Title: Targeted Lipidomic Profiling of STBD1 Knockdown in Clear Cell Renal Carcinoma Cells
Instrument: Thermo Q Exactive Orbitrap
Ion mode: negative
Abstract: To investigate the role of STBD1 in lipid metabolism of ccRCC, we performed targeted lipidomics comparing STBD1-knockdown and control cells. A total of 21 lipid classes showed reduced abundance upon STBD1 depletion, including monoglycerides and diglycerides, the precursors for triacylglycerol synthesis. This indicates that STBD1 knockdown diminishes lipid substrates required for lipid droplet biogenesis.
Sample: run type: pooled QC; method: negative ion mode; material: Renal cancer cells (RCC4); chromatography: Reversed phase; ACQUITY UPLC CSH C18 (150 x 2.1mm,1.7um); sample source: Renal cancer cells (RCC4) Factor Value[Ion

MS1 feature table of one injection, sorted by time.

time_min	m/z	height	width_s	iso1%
20.60	897.8168	3.2e4	9	-
20.60	999.7984	2.6e4	13	-
20.60	250.9814	2.2e4	27	-
20.60	722.8367	1.9e4	11	-
20.63	730.8299	1.8e5	11	-
20.63	662.8428	1.7e5	11	-
20.63	934.7909	1.5e5	11	20
20.63	866.8041	1.5e5	13	20
20.63	798.8161	1.4e5	11	-
20.63	458.8793	1.3e5	13	-
20.63	1002.7762	9.6e4	13	21
20.63	1070.7641	5.7e4	14	-
20.63	829.8318	3.7e4	11	-
20.63	814.7892	3.4e4	19	-
20.63	761.8419	3.3e4	14	-
20.63	727.8498	3.0e4	13	-
20.63	795.8371	2.9e4	14	-
20.63	1018.7520	2.5e4	8	-
20.63	362.8759	1.8e4	11	-
20.63	365.8883	1.7e4	16	-
20.63	213.0769	1.7e4	27	-
20.65	594.8555	1.5e5	11	12
20.65	526.8673	1.4e5	11	-
20.65	390.8919	1.2e5	13	-
20.65	254.9170	1.1e5	13	-
20.65	322.9048	1.1e5	14	-
20.65	924.7608	3.5e4	10	-
20.65	856.7748	3.4e4	10	-
20.65	940.7451	3.2e4	10	-
20.65	882.7779	3.1e4	11	-
20.65	720.8003	2.9e4	11	-
20.65	788.7878	2.8e4	11	-
20.65	1008.7340	2.8e4	6	-
20.65	652.8131	2.6e4	11	-
20.65	804.7731	2.5e4	10	-
20.65	464.8359	2.5e4	8	-
20.65	600.8123	2.4e4	10	-
20.65	516.8385	2.2e4	14	-
20.65	858.7740	2.1e4	8	-
20.65	647.4666	1.8e4	6	-
